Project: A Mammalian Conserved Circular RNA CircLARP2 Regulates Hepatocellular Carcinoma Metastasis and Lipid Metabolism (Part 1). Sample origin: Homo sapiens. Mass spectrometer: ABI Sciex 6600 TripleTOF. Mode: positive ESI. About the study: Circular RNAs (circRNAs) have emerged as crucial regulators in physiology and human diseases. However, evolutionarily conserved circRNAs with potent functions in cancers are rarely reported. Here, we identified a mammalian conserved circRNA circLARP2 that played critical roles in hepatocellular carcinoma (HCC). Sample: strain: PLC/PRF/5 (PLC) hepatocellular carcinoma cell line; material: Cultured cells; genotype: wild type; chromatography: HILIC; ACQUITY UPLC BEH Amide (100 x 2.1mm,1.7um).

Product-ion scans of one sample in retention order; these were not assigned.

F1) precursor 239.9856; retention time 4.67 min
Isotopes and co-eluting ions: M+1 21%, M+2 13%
Mass	Int.
40.9579	333
72.0818	333
84.0429	333
98.9617	333
119.0688	333
154.0580	333
165.0634	333
166.0723	333
168.0903	1000
179.0789	333
196.0802	333

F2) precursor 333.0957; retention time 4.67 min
Mass	Int.
116.0687	1000
140.0512	500
177.0462	500
184.0396	1000
184.0568	500
192.0379	500
207.0641	500
208.0318	500
211.0729	1000
240.0667	500
255.0510	500
273.0696	1000
315.0861	500
315.1160	500

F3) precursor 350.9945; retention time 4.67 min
Mass	Int.
124.0089	500
156.9863	1000
156.9916	500
202.0178	500

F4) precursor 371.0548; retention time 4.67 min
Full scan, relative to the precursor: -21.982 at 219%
Mass	Int.
58.0664	250
73.0466	250
83.0487	250
101.0598	250
104.0510	500
118.0818	500
133.0305	250
138.0495	250
138.0611	250
168.0648	250
186.0659	250
189.9754	250
195.1192	250
207.9892	250
209.9759	250
209.9861	250
241.9931	250
242.0062	500
254.1609	1000
254.1698	500
339.0392	1000
353.0391	500

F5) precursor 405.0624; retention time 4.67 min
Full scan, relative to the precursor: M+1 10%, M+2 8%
Mass	Int.
184.0396	67
206.0402	200
222.0088	1000
222.0255	797
244.0721	200
244.0940	200
285.1167	67
327.0915	67
345.0843	67
354.9771	67

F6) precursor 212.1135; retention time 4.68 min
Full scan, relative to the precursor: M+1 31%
Mass	Int.
44.0465	200
56.9655	200
89.0560	200
94.0342	200
94.0437	200
96.0535	400
97.0269	200
97.0449	200
106.0574	200
109.0463	200
111.0733	600
123.0703	200
133.0453	200
136.0624	1000
137.0608	200
138.0728	200
149.0793	200
153.0534	200
166.0979	200
168.0960	400
176.0997	200

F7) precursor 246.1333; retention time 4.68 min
Mass	Int.
46.0640	161
60.0763	161
85.0249	1000
140.9808	161
144.0929	161
167.9903	161
168.0267	161

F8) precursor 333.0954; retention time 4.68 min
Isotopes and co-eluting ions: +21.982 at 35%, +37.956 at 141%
Mass	Int.
140.0563	667
146.0426	333
166.0345	333
172.0193	333
192.0517	333
207.0663	333
211.0812	333
230.0260	333
230.0409	333
240.0691	333
255.0647	1000
315.0939	333

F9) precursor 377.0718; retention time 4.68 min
Mass	Int.
168.9588	93
194.0197	187
194.0334	93
206.0343	1000
249.0634	93

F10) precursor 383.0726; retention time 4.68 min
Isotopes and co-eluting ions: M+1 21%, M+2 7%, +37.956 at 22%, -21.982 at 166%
Mass	Int.
116.0688	231
130.0523	231
162.0677	115
162.0802	231
189.9814	1000
200.0197	115
207.9894	115
222.0090	857
236.0192	461
254.0222	231
307.0466	115
319.0122	717
319.0424	231
321.0334	115
333.0402	346
347.0609	115
351.0541	887
365.0558	231
365.0666	115
383.0681	577

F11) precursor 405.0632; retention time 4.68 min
Mass	Int.
184.0531	61
206.0323	244
206.0444	122
222.0173	1000
244.0723	122
354.9987	122

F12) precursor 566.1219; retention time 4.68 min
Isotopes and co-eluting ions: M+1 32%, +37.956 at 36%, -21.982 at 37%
Mass	Int.
206.0404	319
222.0069	160
351.0199	80
351.0515	160
373.0110	80
383.0736	397
404.9227	80
405.0245	160
405.0670	80
437.0828	80
534.0715	80
548.0710	160
548.1072	160
548.1335	80
566.1201	1000

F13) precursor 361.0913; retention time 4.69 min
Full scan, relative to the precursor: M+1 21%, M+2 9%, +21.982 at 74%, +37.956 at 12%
Mass	Int.
67.9794	30
81.0644	30
88.0233	30
96.0081	60
116.0461	30
116.0583	30
121.9892	60
124.0074	618
139.9998	119
140.0630	60
154.0128	30
156.0301	205
167.9976	314
182.0114	90
200.0237	1000
265.0487	60
279.0609	60
311.0511	90
325.0795	90
325.0947	60
343.0593	60
343.0775	149

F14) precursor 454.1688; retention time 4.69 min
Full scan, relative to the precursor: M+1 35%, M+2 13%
Mass	Int.
294.1084	250
340.1219	250
365.1740	250
437.1475	1000
437.1651	500
454.1656	750

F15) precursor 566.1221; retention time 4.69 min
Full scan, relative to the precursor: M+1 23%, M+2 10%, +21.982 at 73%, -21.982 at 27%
Mass	Int.
188.0283	47
206.0363	186
222.0069	140
222.0236	93
351.0225	47
351.0462	93
351.0647	47
372.9758	47
373.0219	93
373.0490	47
383.0488	338
383.0763	680
383.1093	92
404.9029	93
404.9227	47
437.0975	47
488.1764	47
534.0748	93
534.1105	140
548.0809	47
548.1105	93
566.1201	1000

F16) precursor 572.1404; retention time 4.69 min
Mass	Int.
206.0323	1000
221.9985	48
351.0094	48
389.0152	97
389.0872	728
566.1033	97

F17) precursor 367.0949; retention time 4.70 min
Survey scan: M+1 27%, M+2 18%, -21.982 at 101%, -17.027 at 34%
Mass	Int.
138.0580	200
146.9850	200
161.9890	200
174.0045	400
206.0163	400
206.0465	1000
220.0411	400
220.0494	200
224.0384	200
238.0530	200
271.0465	200
296.1508	200
303.0438	400
317.0551	400
335.0718	400

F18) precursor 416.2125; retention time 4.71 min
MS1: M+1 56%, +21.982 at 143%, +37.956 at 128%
Mass	Int.
70.0633	70
86.0959	1000
129.0543	140
133.0631	210
143.1112	70
143.1263	70
171.1156	70
229.1063	70
233.0560	70
238.1462	70
256.1477	70
256.1657	140

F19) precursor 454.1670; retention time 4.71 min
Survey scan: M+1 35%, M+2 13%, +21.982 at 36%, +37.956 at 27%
Mass	Int.
194.0237	200
206.0284	200
333.1352	200
340.1195	200
372.0754	200
437.1476	600
437.1594	400
454.1717	1000

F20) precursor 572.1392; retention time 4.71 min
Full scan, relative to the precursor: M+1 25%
Mass	Int.
174.0100	90
184.0475	45
206.0425	1000
389.0929	507
389.1234	45

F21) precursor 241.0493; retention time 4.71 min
Mass	Int.
56.9677	64
67.9748	64
96.0053	257
98.9716	1000
120.0831	64
121.9908	128
124.0075	754
139.9998	128

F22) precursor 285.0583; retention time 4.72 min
Mass	Int.
122.0685	1000
123.0781	200
124.0106	200
153.1126	200
156.0600	600
226.0579	200
244.0548	200

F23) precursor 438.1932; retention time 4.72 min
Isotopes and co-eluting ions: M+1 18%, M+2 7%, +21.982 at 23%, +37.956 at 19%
Mass	Int.
89.0613	175
155.0347	175
211.0527	175
237.9836	175
277.0506	175
278.1346	525
278.1556	525
306.1462	175
324.1479	350
333.2173	175
349.1638	175
349.1874	525
421.1463	525
421.1751	1000
421.2040	525

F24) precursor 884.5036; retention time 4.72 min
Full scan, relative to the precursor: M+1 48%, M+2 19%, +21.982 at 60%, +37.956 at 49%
Mass	Int.
222.0195	119
237.9793	80
237.9923	80
460.2201	40
460.2653	80
884.5166	1000

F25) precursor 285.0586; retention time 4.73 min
Mass	Int.
122.0654	1000
122.0840	333
156.0653	667
226.0643	333
244.0834	333

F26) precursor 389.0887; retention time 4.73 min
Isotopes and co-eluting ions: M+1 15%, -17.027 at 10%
Mass	Int.
40.9606	42
72.0832	42
174.0119	84
206.0325	1000
357.0007	42

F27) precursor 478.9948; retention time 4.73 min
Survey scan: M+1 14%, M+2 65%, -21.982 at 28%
Mass	Int.
112.8995	250
222.0029	500
222.0175	1000
237.9772	1000
280.0150	250
295.9261	250

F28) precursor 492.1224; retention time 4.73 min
Mass	Int.
237.9837	250
377.0961	250
474.1245	250
492.1215	1000

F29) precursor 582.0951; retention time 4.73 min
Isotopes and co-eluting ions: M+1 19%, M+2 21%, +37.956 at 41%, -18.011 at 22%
Mass	Int.
222.0091	667
237.9902	333
383.0739	667
383.0876	333
389.0099	333
399.0403	1000
399.0628	333
421.0369	333
564.0928	333

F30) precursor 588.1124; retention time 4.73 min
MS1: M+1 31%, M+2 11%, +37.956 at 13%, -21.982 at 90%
Mass	Int.
176.8839	60
206.0365	120
222.0070	972
222.0196	1000
237.9923	120
389.0958	120
389.1097	60
405.0418	120
405.0814	60
405.1068	60
528.0390	60
588.1163	120

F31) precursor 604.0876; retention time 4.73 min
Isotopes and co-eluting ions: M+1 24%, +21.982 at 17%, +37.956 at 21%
Mass	Int.
222.0049	1000
237.9858	823
403.8181	66
404.9937	66
405.0587	329
421.0369	132
421.0571	132

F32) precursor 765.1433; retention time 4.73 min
Mass	Int.
176.8746	250
237.9880	500
566.0870	500
566.1004	250
566.1305	750
573.0694	250
582.0897	750
582.1066	1000
765.1440	750

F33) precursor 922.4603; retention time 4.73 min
Mass	Int.
237.9793	93
238.9884	46
721.0169	46
922.4618	1000

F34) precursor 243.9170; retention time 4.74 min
Mass	Int.
40.9606	333
108.0187	333
140.0464	333
166.0310	1000
182.0684	333
199.0492	333
226.0389	333

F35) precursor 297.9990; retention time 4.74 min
Mass	Int.
193.0932	1000

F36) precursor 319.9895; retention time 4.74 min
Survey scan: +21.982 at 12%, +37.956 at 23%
Mass	Int.
86.0960	250
222.0196	750
237.9793	500
237.9923	1000

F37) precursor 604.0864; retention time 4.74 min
Mass	Int.
160.8910	113
176.8671	113
176.8858	113
222.0049	1000
237.9772	836
239.9779	226
405.0729	564
405.0927	113
421.0426	339
604.0832	113

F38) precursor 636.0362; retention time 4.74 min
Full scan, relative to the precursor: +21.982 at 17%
Mass	Int.
237.9880	1000
437.0067	123

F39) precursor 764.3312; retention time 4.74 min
Mass	Int.
176.8858	333
178.8780	333
237.9750	667
237.9945	1000
238.9884	333
437.0009	333

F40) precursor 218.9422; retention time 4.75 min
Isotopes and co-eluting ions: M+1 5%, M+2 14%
Mass	Int.
85.0275	500
86.0399	500
98.9759	500
136.9392	1000

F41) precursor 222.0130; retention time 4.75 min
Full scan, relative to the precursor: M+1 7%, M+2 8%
Mass	Int.
70.0622	100
96.0371	100
98.9745	1000
110.0922	200
126.0502	100
131.0704	100
138.0547	299

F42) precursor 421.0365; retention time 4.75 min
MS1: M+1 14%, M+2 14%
Mass	Int.
40.9615	125
176.8840	125
178.8687	375
180.8758	250
222.0175	500
227.9380	125
237.9902	1000
238.9885	375
239.0015	125
240.9956	125

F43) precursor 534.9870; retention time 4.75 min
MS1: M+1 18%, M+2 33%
Mass	Int.
237.9859	1000

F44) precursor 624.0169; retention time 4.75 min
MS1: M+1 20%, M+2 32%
Mass	Int.
136.9392	60
176.8746	80
178.8668	20
178.8856	20
180.8796	20
225.9672	80
225.9841	80
227.9614	20
237.9902	1000
238.9798	20
239.0037	20
239.9714	20
239.9953	20
241.9957	20
244.9118	20
325.9444	20
327.9364	20
424.9646	20
425.0023	80
427.9827	20
437.0039	60
437.0274	20

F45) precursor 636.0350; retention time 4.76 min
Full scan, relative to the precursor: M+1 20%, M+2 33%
Mass	Int.
176.8746	43
178.8612	43
178.8724	29
225.9650	29
237.9859	1000
238.9906	29
239.9801	43
241.0000	43
242.0045	29
336.9705	29
437.0127	115
438.0121	43

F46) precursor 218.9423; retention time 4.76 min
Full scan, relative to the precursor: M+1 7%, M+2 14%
Mass	Int.
98.9787	1000
136.9491	1000

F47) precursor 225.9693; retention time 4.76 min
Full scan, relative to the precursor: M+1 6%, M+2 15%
Mass	Int.
107.0541	1000

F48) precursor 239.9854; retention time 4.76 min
Mass	Int.
40.9606	1000

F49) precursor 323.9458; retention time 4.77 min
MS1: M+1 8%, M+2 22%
Mass	Int.
225.9693	1000

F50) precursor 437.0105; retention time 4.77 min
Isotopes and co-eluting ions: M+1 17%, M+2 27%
Mass	Int.
40.9606	95
96.9273	63
136.9294	63
136.9376	32
138.9395	158
140.9326	63
176.8728	158
178.8725	158
180.8626	32
180.8739	63
237.9902	1000
238.9885	158
239.0124	95
239.9823	158
240.9891	127
243.9035	32
243.9233	63
244.9141	63
244.9229	32

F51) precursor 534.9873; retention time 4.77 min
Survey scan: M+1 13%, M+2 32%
Mass	Int.
138.9329	27
176.8802	60
178.8668	45
236.9119	36
237.2516	27
237.9859	1000
238.9125	36
238.9907	45
240.9825	36
240.9891	27

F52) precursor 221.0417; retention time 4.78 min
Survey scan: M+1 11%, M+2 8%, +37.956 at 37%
Mass	Int.
40.9660	1000
81.0695	200
130.0637	200
158.0607	200

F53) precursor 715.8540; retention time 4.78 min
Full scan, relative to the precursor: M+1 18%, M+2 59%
Mass	Int.
136.9409	77
176.8746	58
223.9712	38
225.9714	622
234.9197	272
237.9707	38
239.9888	38
291.9654	38
321.9407	38
323.9483	1000
332.8866	288
335.9729	38
421.9227	625
421.9861	38
435.9471	38
437.9268	38
459.8858	38
519.8820	38
519.9075	58

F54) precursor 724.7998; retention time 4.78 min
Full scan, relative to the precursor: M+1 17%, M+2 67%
Mass	Int.
136.9425	54
234.9197	398
332.8969	1000
430.8714	173
528.8403	75

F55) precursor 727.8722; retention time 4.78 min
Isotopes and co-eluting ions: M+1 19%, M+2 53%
Mass	Int.
136.9392	26
234.9154	124
237.9859	603
332.8969	156
333.8821	26
333.9027	34
334.8843	51
335.9008	31
335.9626	1000
372.8350	32
433.9425	799
531.9147	49

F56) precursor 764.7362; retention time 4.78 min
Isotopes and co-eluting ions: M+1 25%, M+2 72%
Mass	Int.
136.9343	33
176.8765	255
176.8933	32
234.9240	49
372.8296	1000
433.9571	33
433.9659	33
470.8014	438
568.7751	105
568.8153	48
706.6938	33

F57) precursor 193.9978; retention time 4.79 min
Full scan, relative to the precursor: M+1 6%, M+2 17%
Mass	Int.
100.0215	1000
112.0187	1000

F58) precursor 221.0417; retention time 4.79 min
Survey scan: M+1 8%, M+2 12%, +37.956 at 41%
Mass	Int.
40.9606	1000
130.0636	400

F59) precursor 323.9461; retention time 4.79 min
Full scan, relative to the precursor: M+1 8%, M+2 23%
Mass	Int.
225.9754	1000

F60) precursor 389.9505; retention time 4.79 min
Mass	Int.
136.9358	102
194.0002	1000

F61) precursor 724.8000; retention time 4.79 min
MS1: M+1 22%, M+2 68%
Mass	Int.
136.9358	28
234.9173	445
332.8991	1000
430.8651	143
528.8559	80

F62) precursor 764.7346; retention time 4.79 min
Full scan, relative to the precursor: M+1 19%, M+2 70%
Mass	Int.
136.9407	48
176.8782	404
234.9109	32
332.8991	48
372.8374	1000
470.7979	650
568.7545	105
568.8014	143
608.6989	32
706.6895	32

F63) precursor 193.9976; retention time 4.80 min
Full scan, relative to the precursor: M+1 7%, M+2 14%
Mass	Int.
112.0217	1000
